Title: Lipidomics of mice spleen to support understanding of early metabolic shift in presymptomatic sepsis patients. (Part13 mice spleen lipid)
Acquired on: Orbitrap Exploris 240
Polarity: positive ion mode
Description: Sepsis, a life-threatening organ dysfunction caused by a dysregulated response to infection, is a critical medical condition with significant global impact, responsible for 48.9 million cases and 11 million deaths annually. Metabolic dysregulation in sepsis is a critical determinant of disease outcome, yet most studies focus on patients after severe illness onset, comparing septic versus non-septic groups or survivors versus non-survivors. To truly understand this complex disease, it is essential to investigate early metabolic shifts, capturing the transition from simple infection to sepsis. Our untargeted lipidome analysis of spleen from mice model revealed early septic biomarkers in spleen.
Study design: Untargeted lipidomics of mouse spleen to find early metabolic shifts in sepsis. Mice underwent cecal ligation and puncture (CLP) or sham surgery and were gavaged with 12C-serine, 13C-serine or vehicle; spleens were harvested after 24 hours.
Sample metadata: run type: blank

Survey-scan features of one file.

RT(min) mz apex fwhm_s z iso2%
19.52 763.562 5.8e4 7 - -
19.53 835.616 7.7e4 11 - -
19.53 557.446 5.5e4 25 - -
19.53 757.556 5.5e4 7 - -
19.53 573.441 4.8e4 14 - -
19.54 777.576 1.1e5 45 - -
19.54 1007.725 1.1e5 170 - -
19.54 714.527 5.4e4 9 - -
19.54 584.358 5.2e4 18 - -
19.56 953.041 6.7e4 5 - -
19.56 363.310 5.8e4 47 - -
19.56 798.927 5.7e4 11 - -
19.56 500.379 5.2e4 9 - -
19.57 956.709 6.9e4 20 - -
19.57 824.602 6.9e4 11 - -
19.57 808.594 5.5e4 4 - -
19.57 770.564 5.1e4 8 - -
19.57 1158.855 5.1e4 5 - -
19.57 757.648 5.1e4 17 - -
19.59 875.986 7.6e4 39 - -
19.59 1014.751 7.5e4 12 - -
19.59 864.636 7.0e4 16 - -
19.59 914.347 6.3e4 26 - -
19.59 477.302 5.9e4 11 - -
19.59 673.414 5.0e4 4 - -
19.60 789.576 9.7e4 25 - -
19.60 894.999 9.5e4 59 - -
19.60 516.374 6.8e4 26 - -
19.60 890.651 6.2e4 5 - -
19.60 427.267 5.5e4 9 - -
19.61 663.166 6.5e4 45 - -
19.61 794.582 5.5e4 7 - -
19.61 865.529 5.5e4 5 - -
19.61 882.641 5.1e4 8 - -
19.62 585.109 7.1e4 9 - -
19.62 491.309 6.6e4 31 - -
19.62 1100.812 6.5e4 11 1 -
19.63 1159.353 5.2e4 5 - -
19.64 993.742 7.5e4 75 - -
19.64 652.412 6.5e4 9 - -
19.64 617.385 5.2e4 8 - -
19.64 469.296 5.0e4 17 - -
19.64 573.359 4.9e4 5 - -
19.64 665.460 4.8e4 5 - -
19.64 653.408 4.7e4 6 - -
19.64 362.369 4.7e4 13 - -
19.65 817.276 1.0e5 62 - -
19.65 758.560 6.3e4 5 - -
19.65 934.679 5.4e4 4 - -
19.65 991.734 5.3e4 27 - -
19.65 529.414 5.2e4 26 - -
19.66 615.454 8.2e4 52 - -
19.66 801.586 7.7e4 12 - -
19.66 789.246 5.5e4 5 - -
19.66 794.083 4.9e4 5 - -
19.67 743.544 9.0e4 5 - -
19.67 636.981 8.2e4 37 - -
19.67 855.971 6.8e4 20 - -
19.67 549.918 5.5e4 9 - -
19.67 342.191 4.9e4 43 - -
19.68 687.507 9.6e4 37 - -
19.68 875.318 8.3e4 20 - -
19.68 767.065 7.8e4 5 - -
19.68 1091.744 6.5e4 18 - -
19.68 981.597 6.2e4 195 - -
19.68 553.408 6.0e4 85 - -
19.68 702.014 5.9e4 6 - -
19.68 568.348 5.9e4 24 - -
19.68 813.593 5.2e4 6 - -
19.68 587.868 4.9e4 10 - -
19.70 1071.792 7.2e4 36 - -
19.70 666.687 4.8e4 5 - -
19.71 818.276 7.4e4 31 - -
19.71 914.013 6.0e4 11 - -
19.71 798.929 5.7e4 5 - -
19.71 783.576 5.2e4 7 - -
19.71 764.895 4.7e4 5 - -
19.72 895.334 8.0e4 16 - -
19.72 795.583 5.7e4 5 - -
19.72 850.625 5.7e4 9 - -
19.72 659.480 5.4e4 12 - -
19.72 821.503 5.2e4 9 - -
19.72 637.471 4.7e4 5 - -
19.73 748.051 5.3e4 6 - -
19.73 891.647 5.2e4 8 - -
19.74 701.861 8.9e4 79 - -
19.74 735.539 7.3e4 18 - -
19.74 793.581 7.1e4 5 - -
19.74 934.029 6.7e4 18 - -
19.74 513.322 6.7e4 129 - -
19.74 953.040 4.8e4 5 - -
19.75 752.563 1.8e5 100 - -
19.75 623.804 1.0e5 33 - -
19.75 837.624 8.0e4 5 - -
19.75 1043.772 7.0e4 60 - -
19.75 848.628 6.1e4 26 - -
19.75 516.374 5.9e4 38 - -
19.75 614.449 5.8e4 14 - -
19.75 291.253 4.8e4 3 - -
19.75 430.389 4.7e4 18 - -
19.75 369.429 4.7e4 7 - -
19.76 245.100 1.5e5 258 - -
19.76 758.223 7.3e4 5 - -
19.76 893.661 5.1e4 5 - -
19.76 856.969 4.7e4 7 - -
19.77 659.514 4.7e4 10 - -
19.78 818.594 1.1e5 12 - -
19.78 983.715 6.1e4 38 - -
19.78 844.616 5.3e4 6 - -
19.79 834.616 9.0e4 28 - -
19.79 837.291 8.2e4 90 - -
19.79 1042.771 7.7e4 56 - -
19.79 726.531 6.9e4 9 - -
19.79 769.565 6.7e4 4 - -
19.79 719.533 6.2e4 3 - -
19.79 673.414 5.9e4 19 - -
19.79 1014.752 5.8e4 11 - -
19.79 972.720 5.5e4 11 - -
19.79 1130.837 5.1e4 4 - -
19.79 251.000 4.6e4 9 - -
19.80 701.527 1.3e5 53 - -
19.80 753.563 1.0e5 7 - -
19.80 811.604 8.9e4 70 - -
19.80 439.382 6.9e4 149 - -
19.80 1101.314 6.9e4 41 - -
19.80 508.457 5.9e4 26 - -
19.80 1076.763 5.8e4 20 - -
19.80 557.348 5.6e4 18 - -
19.80 793.915 5.0e4 9 - -
19.80 609.881 5.0e4 9 - -
19.82 743.545 6.7e4 12 - -
19.82 787.076 5.3e4 8 - -
19.82 953.041 5.1e4 5 - -
19.82 527.402 5.0e4 15 - -
19.82 206.894 4.6e4 28 - -
19.83 436.261 6.8e4 102 - -
19.83 789.482 4.9e4 10 - -
19.83 469.296 4.9e4 12 - -
19.84 740.221 1.5e5 37 - -
19.84 674.504 6.4e4 96 - -
19.84 365.105 5.7e4 9 - -
19.85 761.467 9.2e4 220 - -
19.85 895.334 6.8e4 63 - -
19.85 1008.732 5.2e4 4 - -
19.85 821.502 5.0e4 4 - -
19.85 1034.823 4.9e4 12 - -
19.85 601.374 4.8e4 16 - -
19.85 229.180 4.6e4 12 - -
19.86 779.578 8.0e4 12 1 -
19.86 624.236 6.9e4 99 - -
19.86 768.563 6.8e4 27 - -
19.86 731.036 6.6e4 7 - -
19.86 793.580 6.6e4 5 - -
19.86 257.197 6.6e4 199 - -
19.86 799.589 6.4e4 13 - -
19.86 909.555 6.2e4 30 - -
19.86 714.530 5.8e4 11 - -
19.86 335.125 4.7e4 7 - -
19.86 488.396 4.6e4 7 - -
19.87 784.573 8.3e4 7 - -
19.87 832.607 8.2e4 23 - -
19.87 1043.273 7.4e4 7 - -
19.87 875.986 6.6e4 37 - -
19.87 786.577 5.4e4 16 - -
19.87 760.058 4.9e4 9 - -
19.88 338.342 1.5e5 197 - -
19.88 797.586 6.8e4 5 - -
19.88 595.372 6.1e4 5 - -
19.88 1129.832 5.5e4 7 - -
19.88 1068.647 5.3e4 16 - -
19.88 304.895 4.7e4 11 - -
19.89 927.688 6.6e4 15 - -
19.89 835.617 6.0e4 18 - -
19.89 740.886 5.7e4 5 - -
19.89 794.581 5.1e4 4 - -
19.89 800.587 4.7e4 7 - -
19.90 584.438 7.7e4 107 - -
19.90 894.663 7.3e4 11 3 -
19.90 675.508 7.1e4 9 - -
19.90 631.393 4.9e4 14 - -
19.91 672.491 8.8e4 74 - -
19.91 425.364 6.7e4 30 - -
19.91 624.847 4.7e4 14 - -
19.93 760.227 8.3e4 16 - -
19.93 535.335 6.5e4 25 - -
19.93 844.617 5.5e4 4 - -
19.93 427.267 5.2e4 22 - -
19.94 782.581 1.0e5 21 - -
19.94 792.574 7.3e4 15 - -
19.94 820.602 7.0e4 8 - -
19.94 734.528 6.6e4 66 - -
19.94 656.494 5.8e4 38 - -
19.94 491.308 5.5e4 14 - -
19.94 742.674 5.4e4 17 - -
19.95 933.693 1.1e5 42 - -
19.95 437.875 8.4e4 123 - -
19.95 718.530 6.9e4 13 - -
19.95 549.918 6.4e4 19 - -
19.95 529.332 6.3e4 5 - -
19.95 1043.773 6.3e4 5 - -
